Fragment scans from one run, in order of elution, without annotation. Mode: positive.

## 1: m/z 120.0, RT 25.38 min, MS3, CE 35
#peak_mz	intensity
93.1	100
103.1	77
120.1	14

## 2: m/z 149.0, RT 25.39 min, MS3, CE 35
#peak_mz	intensity
64.8	6
131.0	100
142.1	4

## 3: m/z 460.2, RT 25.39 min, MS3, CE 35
#peak_mz	intensity
195.1	12
240.4	9
241.2	21
258.1	65
278.1	14
313.2	12
331.1	20
373.3	24
412.3	9
424.2	18
425.3	53
432.0	71
442.2	71
443.2	100

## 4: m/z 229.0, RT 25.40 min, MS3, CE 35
#peak_mz	intensity
168.8	7
183.0	8
187.1	61
201.0	8
210.8	17
212.1	100

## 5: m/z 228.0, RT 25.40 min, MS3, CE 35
#peak_mz	intensity
114.9	3
181.3	3
200.1	69
211.0	100

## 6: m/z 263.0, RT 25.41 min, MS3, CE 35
#peak_mz	intensity
185.1	7
199.0	4
203.2	5
217.1	4
226.9	29
228.0	13
245.1	100

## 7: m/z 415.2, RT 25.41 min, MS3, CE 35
#peak_mz	intensity
211.2	10
213.1	11
245.1	67
251.1	22
286.3	20
334.5	11
361.8	22
369.3	15
370.2	12
380.2	23
386.4	32
387.1	27
397.2	26
398.4	100

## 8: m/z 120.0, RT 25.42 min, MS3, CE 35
#peak_mz	intensity
102.8	100

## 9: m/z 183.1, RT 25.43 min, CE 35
#peak_mz	intensity
110.9	3
128.9	8
141.9	7
146.9	48
165.0	100

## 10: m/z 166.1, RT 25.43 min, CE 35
#peak_mz	intensity
119.9	100
148.9	9

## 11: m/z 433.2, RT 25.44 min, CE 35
#peak_mz	intensity
203.1	3
245.2	10
263.0	100
286.1	38
334.0	5
339.9	3
354.0	5
378.1	6
380.5	13
382.7	8
402.2	4
415.2	37
423.9	4
424.8	6

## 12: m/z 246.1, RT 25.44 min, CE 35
#peak_mz	intensity
171.0	7
196.6	5
200.0	7
211.0	3
228.0	72
229.1	100

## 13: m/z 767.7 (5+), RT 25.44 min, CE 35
#peak_mz	intensity
753.6	11
789.1	13
1921.6	29
1929.8	17
1964.1	14
1966.6	100
1967.4	14
1974.7	9
1978.6	27
1986.8	27
1988.4	17
1992.2	43
1993.9	29
1998.8	11

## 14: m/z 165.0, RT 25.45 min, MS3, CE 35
#peak_mz	intensity
68.8	2
110.9	3
129.0	36
146.9	100

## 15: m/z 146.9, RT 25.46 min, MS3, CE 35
#peak_mz	intensity
69.0	100
74.9	45
129.1	51

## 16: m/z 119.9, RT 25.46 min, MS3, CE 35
#peak_mz	intensity
91.2	25
93.0	90
103.0	100

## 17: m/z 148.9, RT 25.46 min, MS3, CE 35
#peak_mz	intensity
131.1	100

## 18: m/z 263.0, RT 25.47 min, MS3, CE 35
#peak_mz	intensity
148.0	2
184.9	7
203.0	5
217.1	6
226.9	28
228.1	13
245.1	100

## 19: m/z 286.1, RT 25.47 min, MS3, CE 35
#peak_mz	intensity
143.0	30
171.0	100
214.1	33
241.1	15
257.3	3

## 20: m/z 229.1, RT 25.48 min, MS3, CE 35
#peak_mz	intensity
141.1	6
155.1	6
187.0	43
200.9	7
210.8	15
212.1	100

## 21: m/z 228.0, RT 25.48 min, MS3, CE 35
#peak_mz	intensity
183.1	2
200.0	35
210.0	4
211.1	100

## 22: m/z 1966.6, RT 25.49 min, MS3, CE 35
#peak_mz	intensity
1856.9	15
1863.7	87
1865.8	22
1903.7	16
1907.3	11
1908.0	16
1908.6	94
1912.7	12
1919.8	11
1937.4	100
1941.1	30
1948.9	29
1953.0	17
1958.9	18

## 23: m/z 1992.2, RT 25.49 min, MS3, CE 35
#peak_mz	intensity
1862.1	14
1876.1	14
1888.2	68
1922.7	22
1935.6	37
1945.7	17
1961.0	19
1964.3	66
1978.1	84
1982.0	16
1983.9	100
1985.1	71
1986.8	34
1990.0	32

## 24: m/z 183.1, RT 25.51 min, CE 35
#peak_mz	intensity
129.0	12
141.9	8
146.8	48
164.9	100

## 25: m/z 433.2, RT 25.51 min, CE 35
#peak_mz	intensity
171.0	4
245.2	9
263.1	100
286.2	23
299.6	2
339.8	2
380.4	8
383.3	5
387.2	3
411.8	4
413.5	3
415.2	30
423.9	6

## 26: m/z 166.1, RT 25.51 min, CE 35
#peak_mz	intensity
119.9	100
148.9	9

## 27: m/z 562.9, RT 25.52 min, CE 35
#peak_mz	intensity
428.2	93
460.5	61
472.9	76
476.8	54
485.1	60
517.6	77
518.8	57
537.0	78
538.1	79
544.4	92
545.2	100
546.1	55
547.1	50
550.3	85

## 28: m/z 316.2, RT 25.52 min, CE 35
#peak_mz	intensity
171.0	15
199.0	100
203.2	19
211.1	26
215.1	49
271.6	8
272.4	13
277.3	7
280.2	5
298.1	71
300.4	8
301.7	6
306.8	11
307.8	4

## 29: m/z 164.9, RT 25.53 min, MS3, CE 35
#peak_mz	intensity
128.9	34
137.0	4
147.0	100

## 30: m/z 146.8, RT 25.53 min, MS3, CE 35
#peak_mz	intensity
62.4	66
68.8	19
75.8	16
111.0	24
129.0	100

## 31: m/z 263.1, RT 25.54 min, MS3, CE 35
#peak_mz	intensity
185.1	4
199.0	5
203.0	11
216.9	3
227.0	27
228.1	15
245.0	100
245.9	3

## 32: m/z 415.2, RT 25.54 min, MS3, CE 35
#peak_mz	intensity
143.1	12
268.0	15
285.9	33
310.2	15
346.4	18
351.3	14
352.1	12
362.1	76
370.4	16
379.8	21
386.4	37
387.3	13
397.3	31
398.3	100

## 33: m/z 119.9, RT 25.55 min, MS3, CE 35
#peak_mz	intensity
91.1	29
93.0	100
93.8	14
103.0	43

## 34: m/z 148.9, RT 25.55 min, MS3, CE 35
#peak_mz	intensity
54.5	5
131.0	100

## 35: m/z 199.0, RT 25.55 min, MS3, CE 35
#peak_mz	intensity
171.2	100
181.1	80

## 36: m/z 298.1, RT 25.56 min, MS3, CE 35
#peak_mz	intensity
153.1	22
181.2	20
224.2	54
229.2	100
280.5	15

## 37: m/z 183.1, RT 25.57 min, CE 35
#peak_mz	intensity
128.9	10
142.0	7
146.9	47
164.9	100

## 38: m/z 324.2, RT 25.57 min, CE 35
#peak_mz	intensity
268.3	100

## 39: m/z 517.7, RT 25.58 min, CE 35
#peak_mz	intensity
361.1	18
371.2	19
411.0	51
451.4	32
472.0	35
482.6	21
485.5	64
489.5	20
496.9	33
497.9	38
499.0	100
500.3	81
501.6	15
508.8	33

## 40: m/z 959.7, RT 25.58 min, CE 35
#peak_mz	intensity
496.3	8
607.6	7
670.0	9
709.5	19
778.7	14
789.1	19
844.6	14
861.3	11
864.2	14
868.5	11
918.7	20
936.7	10
937.3	16
944.1	100

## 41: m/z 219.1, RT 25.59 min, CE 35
#peak_mz	intensity
132.0	10
133.0	20
173.1	12
174.1	100
202.0	96

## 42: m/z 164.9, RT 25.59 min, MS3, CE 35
#peak_mz	intensity
68.9	4
83.0	3
119.3	2
129.0	20
146.9	100

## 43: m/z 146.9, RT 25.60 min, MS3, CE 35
#peak_mz	intensity
69.0	100
110.8	21
128.7	30

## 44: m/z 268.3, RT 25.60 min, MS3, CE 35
#peak_mz	intensity
212.0	100
252.2	6

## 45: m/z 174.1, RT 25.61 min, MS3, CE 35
#peak_mz	intensity
59.9	3
60.9	3
85.4	3
86.2	16
87.0	57
88.0	43
105.1	29
106.0	18
128.0	21
129.0	100
144.1	5
156.1	8

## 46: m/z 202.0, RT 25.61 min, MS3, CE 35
#peak_mz	intensity
156.0	4
173.1	22
174.0	100
183.9	5

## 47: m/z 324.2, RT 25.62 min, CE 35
#peak_mz	intensity
212.2	2
268.2	100
315.3	3

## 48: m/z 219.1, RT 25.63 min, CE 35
#peak_mz	intensity
132.0	12
133.1	18
173.1	14
174.1	95
202.1	100

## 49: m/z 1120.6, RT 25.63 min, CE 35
#peak_mz	intensity
815.5	45
858.1	57
914.4	87
990.3	49
1022.1	100

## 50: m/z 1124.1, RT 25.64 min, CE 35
#peak_mz	intensity
890.1	65
928.3	43
1018.9	100
1111.8	34
1120.0	30

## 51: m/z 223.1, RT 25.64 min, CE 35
#peak_mz	intensity
120.0	100
177.0	3
205.1	5
206.2	2
207.3	2

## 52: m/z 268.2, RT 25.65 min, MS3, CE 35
#peak_mz	intensity
212.1	100
252.2	7

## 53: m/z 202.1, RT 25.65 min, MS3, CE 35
#peak_mz	intensity
173.1	25
174.1	100

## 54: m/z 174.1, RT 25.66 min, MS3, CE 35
#peak_mz	intensity
59.8	7
61.1	2
70.9	3
86.8	100
88.0	37
105.0	32
106.0	16
128.0	51
129.0	98
139.0	3
144.1	8
156.3	3
157.1	8

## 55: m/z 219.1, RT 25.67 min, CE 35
#peak_mz	intensity
132.1	24
173.0	100
201.0	87

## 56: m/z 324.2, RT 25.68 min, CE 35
#peak_mz	intensity
212.1	4
268.2	100
315.1	4

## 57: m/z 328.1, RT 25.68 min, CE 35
#peak_mz	intensity
310.2	100
319.3	3

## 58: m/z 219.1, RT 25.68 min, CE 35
#peak_mz	intensity
132.0	9
132.9	18
173.2	19
174.1	96
176.1	3
202.0	100

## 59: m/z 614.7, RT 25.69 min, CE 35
#peak_mz	intensity
447.1	23
459.3	8
464.1	6
467.4	15
491.0	23
493.1	10
506.6	11
516.4	15
539.2	8
584.2	21
590.5	12
597.3	17
602.3	18
605.5	100

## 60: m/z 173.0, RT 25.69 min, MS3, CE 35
#peak_mz	intensity
59.9	4
86.0	31
87.0	75
105.0	48
128.0	100
143.0	2
155.1	4

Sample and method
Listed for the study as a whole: food metagenome, blank sample
Mass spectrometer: LTQ-FT (Thermo Fisher Scientific)
Run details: organism: food metagenome; food: Pork hum
Data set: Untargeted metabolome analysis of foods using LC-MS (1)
